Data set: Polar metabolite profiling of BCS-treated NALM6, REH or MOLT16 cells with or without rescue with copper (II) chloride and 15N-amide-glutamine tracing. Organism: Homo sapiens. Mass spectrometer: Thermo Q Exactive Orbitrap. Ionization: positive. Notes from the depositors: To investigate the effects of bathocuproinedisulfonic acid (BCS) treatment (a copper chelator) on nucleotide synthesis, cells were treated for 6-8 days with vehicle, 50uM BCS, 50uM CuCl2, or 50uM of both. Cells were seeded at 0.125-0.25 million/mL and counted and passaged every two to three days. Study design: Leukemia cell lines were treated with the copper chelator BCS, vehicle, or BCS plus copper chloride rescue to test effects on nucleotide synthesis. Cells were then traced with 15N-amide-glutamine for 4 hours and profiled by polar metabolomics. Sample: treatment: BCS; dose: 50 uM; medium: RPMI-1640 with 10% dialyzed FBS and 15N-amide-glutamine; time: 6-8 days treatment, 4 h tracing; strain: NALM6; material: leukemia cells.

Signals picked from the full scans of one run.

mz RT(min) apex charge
217.082 6.28 3.9e5 -
137.045 6.28 2.9e5 -
140.044 6.28 2.7e5 -
85.076 6.28 2.4e5 -
556.030 6.28 2.2e5 1
157.072 6.28 1.5e5 -
210.061 6.28 1.4e5 -
691.990 6.28 1.1e5 -
150.052 6.28 9.5e4 -
428.082 6.28 8.3e4 -
85.040 6.28 5.5e4 -
360.072 6.28 5.5e4 -
113.023 6.30 5.6e5 -
131.082 6.30 3.3e5 -
118.065 6.30 1.4e5 -
131.034 6.30 1.2e5 -
107.065 6.30 8.6e4 -
151.058 6.30 7.1e4 -
218.175 6.30 6.2e4 -
232.093 6.30 5.5e4 -
319.064 6.33 6.3e5 -
72.044 6.33 2.1e5 -
185.165 6.33 1.3e5 -
200.184 6.33 1.3e5 -
155.075 6.33 1.1e5 -
733.000 6.33 9.9e4 -
115.050 6.33 6.6e4 -
516.037 6.35 2.9e5 1
151.098 6.38 3.1e5 -
125.082 6.38 2.1e5 -
149.060 6.38 2.0e5 -
175.098 6.38 1.7e5 -
193.109 6.38 1.7e5 -
167.093 6.38 1.4e5 -
166.098 6.38 1.3e5 -
165.077 6.38 1.2e5 -
173.082 6.38 1.1e5 -
177.114 6.38 9.9e4 -
410.072 6.38 9.2e4 -
703.569 6.38 9.2e4 -
141.077 6.38 8.2e4 -
218.103 6.38 8.0e4 -
150.066 6.38 7.8e4 -
187.098 6.38 7.8e4 -
205.108 6.38 7.4e4 -
163.075 6.38 7.3e4 -
230.102 6.38 7.3e4 -
178.109 6.38 7.0e4 -
239.066 6.38 7.0e4 -
466.906 6.38 6.4e4 -
84.056 6.38 5.8e4 -
112.087 6.40 4.3e5 -
143.082 6.40 3.1e5 -
782.563 6.40 2.1e5 -
111.092 6.40 1.8e5 -
127.087 6.40 1.4e5 -
150.103 6.40 1.3e5 -
548.011 6.40 1.2e5 -
148.087 6.40 1.0e5 -
178.098 6.40 9.0e4 -
134.071 6.40 8.5e4 -
115.087 6.40 7.8e4 -
145.097 6.40 6.1e4 -
718.570 6.40 5.6e4 -
450.932 6.43 2.2e5 -
317.096 6.43 1.1e5 -
194.085 6.43 6.1e4 -
320.068 6.45 8.3e4 -
399.248 6.47 4.8e5 -
233.076 6.47 3.6e5 -
732.550 6.47 2.3e5 -
810.596 6.47 2.3e5 -
758.562 6.47 1.9e5 -
808.580 6.47 1.9e5 -
680.474 6.47 1.8e5 -
352.319 6.47 1.7e5 -
783.567 6.47 1.2e5 -
502.244 6.47 1.1e5 -
735.569 6.47 9.4e4 -
768.547 6.47 9.0e4 -
537.192 6.47 8.5e4 -
746.566 6.47 8.3e4 -
664.455 6.47 7.7e4 -
350.155 6.47 5.5e4 -
119.082 6.50 1.7e5 -
461.206 6.50 5.8e4 -
189.087 6.55 2.0e5 -
212.055 6.60 3.3e5 -
196.072 6.60 6.0e4 -
197.056 6.62 2.0e5 -
128.143 6.62 1.6e5 -
318.128 6.65 4.7e5 1
155.048 6.65 1.5e5 -
153.054 6.67 1.6e5 -
218.066 6.67 1.0e5 -
146.045 6.72 4.3e5 -
201.051 6.74 6.0e4 -
459.974 6.77 1.5e5 -
178.123 6.79 1.8e5 -
90.547 6.79 1.5e5 -
